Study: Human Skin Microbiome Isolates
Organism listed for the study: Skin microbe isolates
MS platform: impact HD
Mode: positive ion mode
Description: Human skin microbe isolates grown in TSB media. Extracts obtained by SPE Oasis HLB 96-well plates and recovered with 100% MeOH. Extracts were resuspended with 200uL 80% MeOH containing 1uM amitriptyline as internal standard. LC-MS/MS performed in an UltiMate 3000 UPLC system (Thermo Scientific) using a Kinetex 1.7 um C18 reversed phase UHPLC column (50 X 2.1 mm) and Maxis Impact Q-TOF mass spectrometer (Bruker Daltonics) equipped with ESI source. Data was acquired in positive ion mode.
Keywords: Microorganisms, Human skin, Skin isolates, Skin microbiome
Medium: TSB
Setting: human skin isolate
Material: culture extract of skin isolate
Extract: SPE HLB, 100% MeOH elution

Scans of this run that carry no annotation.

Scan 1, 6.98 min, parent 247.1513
strong (>30%): 124.0596
medium (5-30%): 83.0268 98.0302 107.0307 120.0531 148.0627 154.0497 165.0916
weak (<5%): 70.0324 125.0682 189.0904

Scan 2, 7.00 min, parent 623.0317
strong (>30%): 477.9847 540.0039 558.0153 623.0313
medium (5-30%): 287.9352 289.9307 331.9433 351.9515 393.9642 413.9713 415.9662 455.9835 475.9906 541.0060

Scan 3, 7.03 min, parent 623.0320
strong (>30%): 477.9853 540.0033 558.0146 623.0312
medium (5-30%): 289.9312 331.9444 351.9506 373.9550 393.9637 413.9706 415.9664 455.9827 475.9890 541.0067

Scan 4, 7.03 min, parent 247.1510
strong (>30%): 124.0599
medium (5-30%): 83.0278 107.0309 120.0533 148.0626 165.0907
weak (<5%): 103.0236 125.0644 154.0504 189.0978

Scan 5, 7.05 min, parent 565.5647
strong (>30%): 282.2668 310.2990
medium (5-30%): 281.2805 283.2691 299.2927 309.3135 311.3009 327.3277 328.3268
weak (<5%): 284.2777 300.2963 312.3049 565.5649

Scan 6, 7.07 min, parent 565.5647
strong (>30%): 282.2659 310.2988
medium (5-30%): 281.2818 283.2686 299.2934 300.2957 309.3144 311.3013 327.3245
weak (<5%): 284.2773 312.3081 328.3299 565.5657

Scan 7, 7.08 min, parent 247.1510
strong (>30%): 124.0595
medium (5-30%): 83.0274 120.0535 148.0626 154.0500
weak (<5%): 98.0271 103.0237 107.0318 125.0661 165.0887

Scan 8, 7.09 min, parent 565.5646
strong (>30%): 282.2663 310.2993
medium (5-30%): 281.2815 283.2685 299.2930 309.3148 311.3024 327.3277 565.5663
weak (<5%): 284.2731 300.2949 312.3038 328.3276

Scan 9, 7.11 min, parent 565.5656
strong (>30%): 282.2667 310.2994
medium (5-30%): 281.2821 283.2681 299.2930 300.2965 309.3158 311.3030 327.3254 328.3286
weak (<5%): 284.2755 312.3090 565.5639

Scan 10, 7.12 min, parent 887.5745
strong (>30%): 887.5749
weak (<5%): 123.0911 545.4572 645.3476

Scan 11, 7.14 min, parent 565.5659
strong (>30%): 282.2663 310.2990
medium (5-30%): 281.2815 283.2692 299.2940 309.3148 311.3026 327.3271 328.3291
weak (<5%): 284.2755 300.2943 312.3074 565.5651

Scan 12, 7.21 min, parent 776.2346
strong (>30%): 223.0460 299.0495 355.0600 359.0215
medium (5-30%): 225.0284 281.0397 284.9965 341.0072 356.0604 357.0601 360.0206 361.0171 371.0926 429.0820

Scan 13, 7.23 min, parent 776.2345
strong (>30%): 223.0461 299.0495 355.0612 359.0197
medium (5-30%): 225.0265 281.0394 284.9956 300.0493 341.0086 356.0622 357.0598 360.0217 371.0931 429.0836

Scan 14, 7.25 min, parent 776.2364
strong (>30%): 223.0466 299.0496 355.0606 356.0612 359.0193
medium (5-30%): 281.0383 284.9967 300.0499 341.0099 357.0596 360.0195 361.0188 371.0935 429.0840

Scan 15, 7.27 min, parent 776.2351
strong (>30%): 223.0462 284.9969 299.0501 355.0609 356.0609 359.0195 371.0921
medium (5-30%): 225.0277 281.0391 300.0507 341.0092 357.0594 360.0219 429.0824

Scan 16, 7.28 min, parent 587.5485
strong (>30%): 587.5474
medium (5-30%): 558.0145
weak (<5%): 393.9648 419.1190 475.1777 475.9895 531.2447 532.2399 585.4355 585.4798

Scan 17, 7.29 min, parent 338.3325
strong (>30%): 88.0423 98.0741 102.0600 121.0740 153.1040 177.1424 197.0551 338.3296

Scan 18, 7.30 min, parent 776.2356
strong (>30%): 223.0470 299.0498 355.0602 356.0615 359.0186
medium (5-30%): 225.0247 281.0381 284.9967 300.0491 357.0569 360.0177 361.0172 371.0920 429.0830

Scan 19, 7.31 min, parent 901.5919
strong (>30%): 901.5919
weak (<5%): 370.2589 388.2696

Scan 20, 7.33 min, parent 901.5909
strong (>30%): 901.5914
weak (<5%): 96.9987 369.2565 370.2626

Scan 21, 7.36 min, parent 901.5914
strong (>30%): 901.5912
weak (<5%): 284.8027 369.2539 387.2653 739.5288

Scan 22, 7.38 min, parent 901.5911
strong (>30%): 901.5921
weak (<5%): 313.2625 355.2415

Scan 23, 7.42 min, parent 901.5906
strong (>30%): 901.5902

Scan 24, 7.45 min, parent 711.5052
strong (>30%): 711.5012
medium (5-30%): 327.2789 369.2559 469.2756 470.2794 483.2890 495.2604 551.3217 607.3925
weak (<5%): 328.2832 496.2672 537.4866 552.3321 663.4478

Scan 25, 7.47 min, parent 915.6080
strong (>30%): 915.6072
weak (<5%): 370.2621 913.5906

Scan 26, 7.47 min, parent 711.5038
strong (>30%): 711.5030
medium (5-30%): 109.0008 109.0719 327.2800 369.2549 370.2536 469.2724 483.2914 551.3260 607.3896 709.3845
weak (<5%): 127.0110 355.2753 496.2632

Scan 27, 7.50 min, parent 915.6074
strong (>30%): 915.6065
weak (<5%): 369.2586 370.2715

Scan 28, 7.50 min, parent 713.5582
strong (>30%): 327.2798 369.2549 711.5005
medium (5-30%): 95.0554 108.9991 109.0725 127.0123 137.1065 299.2465 328.2796 355.2747 370.2574 469.2766 483.2862

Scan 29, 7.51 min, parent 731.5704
strong (>30%): 145.0249 369.2561
medium (5-30%): 84.9959 95.0546 108.9983 111.0882 125.1059 127.0119 137.1081 207.1918 225.2051 327.2780 370.2608 387.2661

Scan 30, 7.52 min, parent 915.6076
strong (>30%): 915.6063
weak (<5%): 137.1055 369.2574 370.2571 387.2565 388.2661

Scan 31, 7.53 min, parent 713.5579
strong (>30%): 327.2800 369.2548 711.5027
medium (5-30%): 108.9989 109.0728 123.0872 127.0127 137.1084 145.0222 299.2441 328.2860 370.2594 469.2746 483.2988

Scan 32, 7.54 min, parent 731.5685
strong (>30%): 127.0114 145.0241 194.9856 369.2546
medium (5-30%): 84.9951 95.0543 108.9994 137.1067 207.1930 225.2048 299.2431 327.2764 370.2565 387.2660

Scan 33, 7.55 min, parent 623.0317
strong (>30%): 477.9852 540.0040 558.0141 623.0319
medium (5-30%): 289.9299 331.9445 351.9517 393.9638 413.9713 415.9672 455.9832 457.9787 475.9891 541.0051

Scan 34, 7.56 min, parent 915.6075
strong (>30%): 915.6074
weak (<5%): 856.2047

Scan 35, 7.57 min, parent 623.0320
strong (>30%): 477.9856 540.0037 558.0146 623.0317
medium (5-30%): 329.9473 331.9439 351.9512 393.9631 413.9713 415.9672 455.9833 457.9779 475.9897 541.0073

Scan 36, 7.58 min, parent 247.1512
strong (>30%): 124.0599
medium (5-30%): 107.0311 120.0543 125.0633 148.0626 154.0512 165.0918
weak (<5%): 70.0331 83.0260 98.0298 149.0659 166.0941

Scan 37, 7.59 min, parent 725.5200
strong (>30%): 725.5195
medium (5-30%): 483.2887 484.2947
weak (<5%): 84.9966 137.1045 185.0206 283.2495 284.2531 299.2448 300.2521 461.3028 485.2951 685.4402 686.4509

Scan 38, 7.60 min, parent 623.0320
strong (>30%): 477.9856 540.0040 558.0155 623.0312
medium (5-30%): 289.9311 331.9433 351.9507 393.9634 413.9710 415.9662 455.9823 457.9800 475.9898 541.0071

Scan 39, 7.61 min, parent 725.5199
strong (>30%): 725.5200
medium (5-30%): 483.2906 484.2920
weak (<5%): 145.0243 283.2507 284.2533 299.2469 300.2516 369.2518 461.3049 485.2915 551.3221 685.4337 686.4463

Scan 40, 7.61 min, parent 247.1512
strong (>30%): 124.0601 148.0625
medium (5-30%): 107.0306 120.0520 125.0636 154.0512 165.0917
weak (<5%): 83.0261 103.0235 105.0386 149.0677

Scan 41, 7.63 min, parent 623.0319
strong (>30%): 477.9843 540.0037 558.0146 623.0316
medium (5-30%): 289.9321 331.9436 351.9502 393.9637 413.9700 415.9658 455.9832 457.9792 475.9893 541.0065

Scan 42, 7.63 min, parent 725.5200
strong (>30%): 725.5201
medium (5-30%): 483.2887 484.2889
weak (<5%): 145.0263 283.2492 299.2447 300.2513 301.2538 461.3067 485.2992 497.3049 648.5569 649.5539 685.4408

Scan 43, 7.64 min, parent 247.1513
strong (>30%): 124.0598
medium (5-30%): 83.0270 107.0305 120.0528 148.0627 154.0493 165.0904
weak (<5%): 98.0286 125.0605 149.0643 189.0932

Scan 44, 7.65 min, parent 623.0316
strong (>30%): 477.9851 540.0042 623.0327
medium (5-30%): 289.9297 331.9440 351.9510 393.9646 413.9704 415.9673 455.9838 457.9781 475.9891 541.0057 558.0153

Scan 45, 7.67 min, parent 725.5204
strong (>30%): 725.5201
medium (5-30%): 299.2447 483.2910 484.2982
weak (<5%): 127.0119 190.8810 283.2517 300.2450 461.3022 495.2599 648.5563 649.5600 685.4374 686.4459

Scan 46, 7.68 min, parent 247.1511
strong (>30%): 124.0598
medium (5-30%): 107.0302 125.0621 148.0633 165.0893
weak (<5%): 65.9992 70.0304 120.0555 154.0502 189.0909

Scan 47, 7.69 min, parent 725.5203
strong (>30%): 725.5193
medium (5-30%): 483.2885 484.2913 648.5523
weak (<5%): 185.0228 283.2516 299.2479 370.3193 469.2756 485.2991 495.2691 551.3291 685.4387 686.4396

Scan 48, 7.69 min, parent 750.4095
strong (>30%): 709.3818 710.3848 711.3815
medium (5-30%): 712.3863
weak (<5%): 124.0594 693.3524 713.3849

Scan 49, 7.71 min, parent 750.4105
strong (>30%): 709.3832 710.3857 711.3802
medium (5-30%): 124.0591 712.3828
weak (<5%): 483.2919 693.3509 713.3915

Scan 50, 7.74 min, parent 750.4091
strong (>30%): 709.3820 710.3845 711.3816
medium (5-30%): 124.0606 712.3832
weak (<5%): 513.2570 693.3505 694.3560 713.3867

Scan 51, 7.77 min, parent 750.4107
strong (>30%): 709.3816 710.3835 711.3813
medium (5-30%): 124.0601 712.3814
weak (<5%): 513.2527 693.3495 713.3894 750.4030

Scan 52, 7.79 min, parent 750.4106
strong (>30%): 709.3824 710.3849 711.3827
medium (5-30%): 124.0590 712.3852
weak (<5%): 653.3289 693.3488 695.3470 713.3877

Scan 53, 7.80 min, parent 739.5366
strong (>30%): 739.5343
medium (5-30%): 483.2904 497.3013
weak (<5%): 83.0526 127.0112 190.8838 196.9715 299.2472 313.2644 469.2796 484.2923 485.2919 498.3021 737.3936

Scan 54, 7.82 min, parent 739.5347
strong (>30%): 739.5359
medium (5-30%): 483.2893 497.3063
weak (<5%): 127.0134 190.8815 243.0684 299.2512 313.2637 469.2749 484.2877 498.3154 511.3170 662.5622 737.5222

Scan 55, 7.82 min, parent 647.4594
strong (>30%): 647.4581
medium (5-30%): 147.0924 291.1005 347.1679 441.2854 442.2888 591.3965
weak (<5%): 235.0374 348.1727 385.2157 403.2263 592.4077 608.4195 609.4269

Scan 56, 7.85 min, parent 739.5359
strong (>30%): 739.5347
medium (5-30%): 483.2882 497.3072
weak (<5%): 111.0868 190.8806 299.2470 313.2654 461.3134 469.2710 470.2697 484.2912 485.2916 498.3075 662.5666

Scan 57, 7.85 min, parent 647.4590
strong (>30%): 647.4586
medium (5-30%): 147.0915 291.1013 347.1671 441.2859 442.2907 591.4052
weak (<5%): 189.1434 292.1033 329.1577 348.1696 385.2215 608.4243 609.4200

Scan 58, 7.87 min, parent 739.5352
strong (>30%): 739.5355
medium (5-30%): 483.2876 497.3066
weak (<5%): 91.0061 123.0877 185.0248 190.8814 299.2491 313.2719 469.2709 484.2905 498.3091 662.5812 737.3953

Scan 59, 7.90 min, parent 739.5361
strong (>30%): 739.5361
medium (5-30%): 483.2883 484.2951 497.3068
weak (<5%): 127.0113 203.0336 243.0717 299.2457 313.2588 469.2722 475.3210 485.3000 498.3107 662.5627

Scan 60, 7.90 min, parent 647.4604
strong (>30%): 647.4590
medium (5-30%): 147.0912 291.1017 347.1681 441.2875 442.2883 608.4177
weak (<5%): 148.0946 189.1431 235.0342 348.1724 385.2268 403.2321 591.3993

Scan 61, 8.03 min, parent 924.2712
strong (>30%): 299.0501 355.0608 359.0212 371.0921 429.0813
medium (5-30%): 223.0461 284.9972 356.0607 357.0574 360.0189 372.0943 430.0815 431.0810 753.5529

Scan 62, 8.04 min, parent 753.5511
strong (>30%): 709.3816 710.3853 711.3827 753.5502
medium (5-30%): 483.2897 511.3223 712.3842
weak (<5%): 484.2908 693.3558 713.3828

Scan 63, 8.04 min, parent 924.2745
strong (>30%): 299.0518 355.0609 356.0616 359.0189 371.0924 429.0821
medium (5-30%): 223.0452 284.9951 300.0504 357.0579 372.0941 430.0818 445.1126 753.5511

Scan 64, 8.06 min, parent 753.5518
strong (>30%): 709.3835 710.3864 711.3809 753.5513
medium (5-30%): 483.2889 484.2929 511.3200 712.3830 713.3837
weak (<5%): 512.3236 676.5854 693.3511 694.3542

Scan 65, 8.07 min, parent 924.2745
strong (>30%): 299.0492 355.0605 356.0608 359.0185 753.5496
medium (5-30%): 223.0451 284.9971 357.0592 360.0205 371.0928 372.0937 429.0842 430.0825 754.5543

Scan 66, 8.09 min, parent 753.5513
strong (>30%): 709.3815 710.3853 711.3813 753.5511
medium (5-30%): 483.2883 484.2908 511.3234 712.3821
weak (<5%): 299.2455 327.2786 512.3246 676.5931 693.3497 713.3848

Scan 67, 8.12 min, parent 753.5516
strong (>30%): 709.3823 710.3840 711.3830 753.5527
medium (5-30%): 483.2881 511.3221 676.5854 712.3856
weak (<5%): 484.2961 677.5922 693.3475 713.3887

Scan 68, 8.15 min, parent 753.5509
strong (>30%): 709.3834 753.5506
medium (5-30%): 483.2896 511.3219 676.5844 710.3873 711.3813 712.3834
weak (<5%): 327.2746 484.2895 512.3213 677.5947 693.3538 713.3879

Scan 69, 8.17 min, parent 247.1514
strong (>30%): 124.0597 148.0625
medium (5-30%): 83.0275 107.0312 125.0629
weak (<5%): 70.0296 98.0312 120.0516 154.0504 165.0919

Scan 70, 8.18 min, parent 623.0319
strong (>30%): 477.9847 540.0037 558.0138 623.0318
medium (5-30%): 289.9305 331.9443 351.9525 393.9633 413.9739 415.9673 455.9827 457.9792 475.9889 541.0051

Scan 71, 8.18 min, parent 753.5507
strong (>30%): 753.5510
medium (5-30%): 483.2891 511.3194 709.3828 710.3873
weak (<5%): 198.9562 299.2450 327.2759 461.3138 484.2900 512.3247 676.5865 711.3804 712.3864

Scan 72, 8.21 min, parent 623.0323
strong (>30%): 477.9858 540.0041 558.0161 623.0303
medium (5-30%): 289.9293 290.9149 331.9435 351.9509 393.9637 413.9706 415.9648 455.9834 475.9890 541.0051

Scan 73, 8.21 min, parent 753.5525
strong (>30%): 753.5507
medium (5-30%): 483.2902 511.3253 676.5912 677.5928 709.3845 711.3867
weak (<5%): 198.9576 299.0508 484.2961 485.3003 512.3352 710.3828 712.3906

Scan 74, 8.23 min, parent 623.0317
strong (>30%): 477.9851 540.0034 558.0146 623.0327
medium (5-30%): 289.9299 331.9454 351.9493 373.9570 393.9631 413.9708 415.9658 455.9828 475.9905 541.0059

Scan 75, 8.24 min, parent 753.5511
strong (>30%): 753.5477
medium (5-30%): 283.2540 359.0211 483.2912 495.2591 511.3358 676.5861 677.5944 709.3911 710.3876 711.3845
weak (<5%): 109.0704 198.9566 751.4806

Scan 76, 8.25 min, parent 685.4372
strong (>30%): 685.4369

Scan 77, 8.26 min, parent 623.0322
strong (>30%): 477.9856 540.0037 558.0144 623.0321
medium (5-30%): 289.9304 331.9449 333.9381 351.9510 393.9641 413.9691 415.9657 455.9828 475.9894 541.0060

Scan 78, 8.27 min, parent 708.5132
strong (>30%): 495.2636 496.2664 551.3268 552.3299 607.3898 608.3932 663.4536
medium (5-30%): 439.1994 497.2723 553.3373 609.3972 664.4588 665.4633
weak (<5%): 440.2041

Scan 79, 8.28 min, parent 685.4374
strong (>30%): 685.4370

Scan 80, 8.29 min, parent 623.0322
strong (>30%): 477.9851 540.0037 558.0159 623.0318
medium (5-30%): 289.9304 331.9438 351.9506 393.9632 413.9707 415.9661 455.9822 457.9753 475.9895 541.0067

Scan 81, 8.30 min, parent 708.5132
strong (>30%): 495.2634 496.2675 551.3259 552.3287 607.3904 608.3938 663.4537
medium (5-30%): 439.1975 497.2709 553.3340 609.3983 664.4561 665.4636
weak (<5%): 440.1971

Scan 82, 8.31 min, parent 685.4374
strong (>30%): 685.4371

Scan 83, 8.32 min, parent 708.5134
strong (>30%): 495.2625 496.2650 551.3273 552.3306 607.3906 608.3963 663.4532
medium (5-30%): 439.1988 440.2021 553.3373 609.3997 664.4592
weak (<5%): 497.2697 665.4592

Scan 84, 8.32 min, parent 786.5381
strong (>30%): 124.0600 495.2615 551.3273 607.3914 663.4583
medium (5-30%): 105.0402 122.0688 125.0628 439.1979 496.2667 552.3311 553.3364 608.3929 664.4540

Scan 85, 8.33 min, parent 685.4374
strong (>30%): 685.4374

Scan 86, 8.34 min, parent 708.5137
strong (>30%): 495.2628 551.3257 552.3303 607.3904 608.3953 663.4529
medium (5-30%): 439.1949 496.2661 497.2673 553.3332 609.3958 664.4585 665.4578
weak (<5%): 440.2000

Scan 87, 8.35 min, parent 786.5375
strong (>30%): 124.0595 495.2632 551.3268 607.3900 663.4532
medium (5-30%): 105.0403 122.0693 125.0637 439.2007 496.2665 552.3315 608.3958 664.4576 665.4655

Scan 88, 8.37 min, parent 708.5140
strong (>30%): 495.2628 551.3268 552.3306 607.3895 608.3942 663.4522
medium (5-30%): 439.1978 496.2667 553.3365 609.4017 664.4571 665.4619
weak (<5%): 440.2041 497.2760

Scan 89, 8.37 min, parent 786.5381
strong (>30%): 124.0600 495.2618 551.3267 607.3905 663.4524
medium (5-30%): 105.0401 122.0693 125.0627 439.1989 496.2670 552.3315 608.3933 609.3985 664.4584

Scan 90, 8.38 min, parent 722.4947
strong (>30%): 685.4364 686.4408
medium (5-30%): 495.2624 551.3271 552.3304 607.3918 608.3937 663.4547
weak (<5%): 439.1980 496.2679 664.4578 687.4406

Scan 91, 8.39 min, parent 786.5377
strong (>30%): 124.0600 495.2637 551.3273 607.3893
medium (5-30%): 105.0399 122.0693 125.0621 496.2658 552.3304 608.3947 663.4520 664.4542
weak (<5%): 439.1990 553.3362
